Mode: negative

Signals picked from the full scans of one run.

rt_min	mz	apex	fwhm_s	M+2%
11.63	668.029	4.6e4	15	-
11.63	220.179	4.1e4	13	-
11.66	135.071	3.4e5	14	-
11.66	86.025	7.9e4	414	-
11.66	185.082	7.0e4	147	-
11.66	127.040	5.3e4	110	-
11.66	125.024	4.8e4	20	-
11.66	156.067	4.0e4	6	-
11.66	675.013	3.9e4	17	-
11.68	228.997	5.3e5	49	-
11.68	115.077	9.9e4	420	-
11.68	142.051	8.3e4	224	-
11.68	145.051	8.2e4	110	-
11.68	135.013	7.9e4	9	-
11.68	336.047	6.9e4	6	-
11.68	149.009	6.6e4	18	-
11.68	368.978	6.0e4	11	-
11.68	259.023	5.4e4	14	-
11.68	337.012	5.3e4	11	-
11.68	373.021	4.4e4	17	-
11.68	563.036	4.2e4	20	-
11.68	364.053	4.0e4	20	-
11.68	232.041	4.0e4	4	-
11.70	334.047	1.1e5	17	-
11.70	683.000	5.7e4	31	-
11.71	365.035	2.6e5	21	-
11.71	293.049	1.9e5	25	-
11.71	352.042	1.4e5	56	-
11.71	689.010	8.9e4	18	-
11.71	185.112	8.8e4	300	-
11.71	81.046	7.1e4	196	-
11.71	78.959	7.0e4	28	-
11.71	144.067	5.7e4	20	-
11.71	244.971	5.5e4	17	-
11.71	82.030	5.2e4	8	-
11.71	387.016	5.2e4	29	-
11.71	121.041	5.1e4	60	-
11.71	423.113	4.6e4	6	-
11.71	172.986	4.1e4	11	-
11.71	480.983	4.0e4	9	-
11.73	365.022	5.8e4	20	-
11.73	301.035	5.0e4	5	-
11.73	159.067	3.9e4	6	-
11.76	188.982	1.2e5	57	-
11.76	154.015	6.2e4	182	-
11.76	424.056	5.0e4	3	-
11.76	141.020	4.3e4	52	-
11.78	338.067	3.2e5	11	7
11.78	335.043	4.1e5	21	-
11.78	168.982	2.5e5	12	-
11.78	154.999	2.1e5	9	-
11.78	96.978	9.3e4	222	-
11.78	291.088	6.6e4	12	-
11.78	744.088	6.2e4	15	-
11.78	228.985	4.8e4	9	-
11.78	568.073	4.6e4	9	-
11.78	136.041	4.1e4	15	-
11.78	169.099	4.1e4	11	-
11.81	395.029	1.8e5	15	-
11.81	404.029	1.2e5	31	-
11.81	239.004	1.1e5	22	-
11.81	171.103	1.0e5	368	-
11.81	318.047	6.4e4	29	-
11.81	143.035	5.1e4	190	-
11.81	394.033	4.1e4	27	-
11.83	482.047	3.9e4	9	-
11.84	135.025	3.0e5	6	-
11.84	134.989	2.2e5	12	-
11.84	483.044	1.1e5	11	-
11.84	135.015	4.5e4	6	-
11.84	424.056	4.3e4	5	-
11.86	424.042	5.3e5	9	-
11.86	440.999	1.1e5	12	-
11.86	348.058	4.3e4	20	-
11.89	135.072	1.2e5	17	-
11.89	439.035	1.1e5	12	-
11.89	279.036	6.6e4	16	-
11.89	164.036	4.1e4	11	-
11.91	427.055	1.4e5	10	-
11.91	393.049	1.3e5	29	-
11.91	417.054	6.5e4	9	-
11.91	335.027	4.3e4	18	-
11.91	175.036	2.8e5	5	-
11.91	166.044	2.7e5	18	-
11.91	841.157	1.5e5	15	26
11.91	353.054	5.9e4	13	-
11.91	819.172	5.5e4	8	-
11.91	336.058	4.3e4	38	-
11.93	306.570	5.3e4	15	-
11.94	337.042	1.5e5	17	-
11.94	100.988	1.4e5	18	-
11.94	88.985	9.0e4	9	-
11.94	426.070	7.8e4	32	-
11.94	88.965	7.3e4	11	-
11.94	157.051	7.3e4	305	-
11.94	863.137	5.4e4	14	-
11.94	166.975	4.6e4	14	-
11.94	416.944	4.6e4	11	-
11.94	235.010	4.5e4	8	-
11.94	125.036	4.0e4	80	-
